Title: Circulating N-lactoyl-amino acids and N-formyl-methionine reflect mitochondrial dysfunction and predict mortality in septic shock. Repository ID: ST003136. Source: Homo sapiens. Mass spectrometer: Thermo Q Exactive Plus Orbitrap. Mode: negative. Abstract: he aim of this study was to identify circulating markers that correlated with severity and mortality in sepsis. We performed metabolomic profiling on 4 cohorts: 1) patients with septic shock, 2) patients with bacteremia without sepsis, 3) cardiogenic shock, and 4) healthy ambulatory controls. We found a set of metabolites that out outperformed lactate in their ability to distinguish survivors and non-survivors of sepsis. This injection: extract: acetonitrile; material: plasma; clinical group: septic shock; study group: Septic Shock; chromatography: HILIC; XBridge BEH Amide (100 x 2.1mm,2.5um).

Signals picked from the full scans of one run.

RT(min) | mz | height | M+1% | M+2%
6.17 | 635.991 | 3.6e5 | - | -
6.17 | 676.992 | 2.6e5 | - | -
6.17 | 371.014 | 2.3e5 | - | -
6.17 | 815.942 | 2.0e5 | - | -
6.17 | 117.259 | 1.9e5 | - | -
6.19 | 591.025 | 1.7e6 | 17 | -
6.19 | 141.035 | 1.1e6 | - | -
6.19 | 141.074 | 9.5e5 | - | -
6.19 | 798.045 | 9.3e5 | - | -
6.19 | 657.498 | 6.9e5 | - | -
6.19 | 533.991 | 6.9e5 | - | -
6.19 | 873.984 | 6.3e5 | 55 | -
6.19 | 768.020 | 5.8e5 | - | -
6.19 | 862.003 | 5.8e5 | 72 | -
6.19 | 885.964 | 5.2e5 | - | -
6.19 | 686.017 | 4.8e5 | - | -
6.19 | 386.993 | 4.6e5 | - | -
6.19 | 174.052 | 4.3e5 | - | -
6.19 | 645.017 | 3.5e5 | - | -
6.19 | 587.476 | 3.0e5 | - | -
6.19 | 628.477 | 3.0e5 | - | -
6.19 | 304.963 | 2.9e5 | - | -
6.19 | 222.982 | 2.9e5 | - | -
6.19 | 223.038 | 2.8e5 | - | -
6.19 | 183.014 | 2.8e5 | - | -
6.19 | 955.987 | 2.7e5 | - | -
6.19 | 979.947 | 2.6e5 | - | -
6.19 | 845.464 | 2.4e5 | - | -
6.19 | 966.957 | 2.0e5 | - | -
6.19 | 305.079 | 2.0e5 | - | -
6.19 | 565.969 | 2.0e5 | - | -
6.19 | 133.014 | 1.9e5 | - | -
6.19 | 108.007 | 1.9e5 | - | -
6.19 | 126.006 | 1.8e5 | - | -
6.19 | 691.193 | 1.5e5 | - | -
6.19 | 91.225 | 1.5e5 | - | -
6.21 | 615.995 | 1.7e6 | 12 | -
6.21 | 305.009 | 1.4e6 | - | -
6.21 | 223.009 | 1.2e6 | - | -
6.21 | 926.967 | 1.1e6 | - | -
6.21 | 141.041 | 1.1e6 | - | -
6.21 | 223.011 | 1.0e6 | - | -
6.21 | 727.019 | 7.9e5 | - | -
6.21 | 721.958 | 4.6e5 | - | -
6.21 | 891.024 | 4.1e5 | - | -
6.21 | 792.482 | 4.0e5 | 50 | -
6.21 | 727.520 | 2.0e5 | - | -
6.21 | 686.519 | 1.7e5 | - | -
6.21 | 124.998 | 1.6e5 | - | -
6.23 | 697.998 | 1.5e6 | 48 | -
6.23 | 985.008 | 1.4e6 | - | -
6.23 | 141.029 | 1.0e6 | - | -
6.23 | 791.981 | 1.0e6 | 20 | -
6.23 | 668.977 | 9.3e5 | - | -
6.23 | 455.014 | 8.8e5 | - | -
6.23 | 762.961 | 8.3e5 | - | -
6.23 | 70.340 | 8.3e5 | - | -
6.23 | 140.992 | 8.2e5 | - | -
6.23 | 779.999 | 7.9e5 | - | -
6.23 | 140.109 | 7.3e5 | - | -
6.23 | 141.934 | 7.2e5 | - | -
6.23 | 832.983 | 6.5e5 | 55 | -
6.23 | 305.047 | 6.1e5 | - | -
6.23 | 594.990 | 5.9e5 | - | -
6.23 | 616.496 | 5.7e5 | - | -
6.23 | 468.995 | 5.3e5 | - | -
6.23 | 860.996 | 4.7e5 | - | -
6.23 | 850.023 | 4.6e5 | - | -
6.23 | 739.501 | 4.5e5 | - | -
6.23 | 81.991 | 4.3e5 | - | -
6.23 | 914.985 | 4.2e5 | - | -
6.23 | 144.025 | 3.8e5 | - | -
6.23 | 575.495 | 3.7e5 | - | -
6.23 | 669.479 | 3.7e5 | - | -
6.23 | 920.044 | 3.5e5 | - | -
6.23 | 729.975 | 3.1e5 | - | -
6.23 | 932.025 | 2.9e5 | - | -
6.23 | 606.970 | 2.7e5 | - | -
6.23 | 73.002 | 2.3e5 | - | -
6.23 | 307.951 | 1.8e5 | - | -
6.23 | 453.017 | 1.7e5 | - | -
6.23 | 442.992 | 1.5e5 | - | -
6.25 | 614.986 | 1.2e6 | - | -
6.25 | 586.974 | 8.4e5 | - | -
6.25 | 696.989 | 8.3e5 | - | -
6.25 | 143.023 | 7.3e5 | - | -
6.25 | 347.020 | 4.6e5 | - | -
6.25 | 155.033 | 4.1e5 | - | -
6.25 | 751.481 | 3.9e5 | 65 | -
6.25 | 804.464 | 2.5e5 | - | -
6.25 | 455.041 | 2.4e5 | - | -
6.27 | 119.017 | 1.0e6 | - | -
6.27 | 142.996 | 9.7e5 | - | -
6.27 | 413.170 | 7.0e5 | - | -
6.27 | 532.983 | 6.8e5 | - | -
6.27 | 450.980 | 6.2e5 | - | -
6.27 | 373.039 | 4.7e5 | - | -
6.27 | 344.108 | 3.7e5 | - | -
6.27 | 598.955 | 2.8e5 | - | -
6.27 | 360.989 | 2.0e5 | - | -
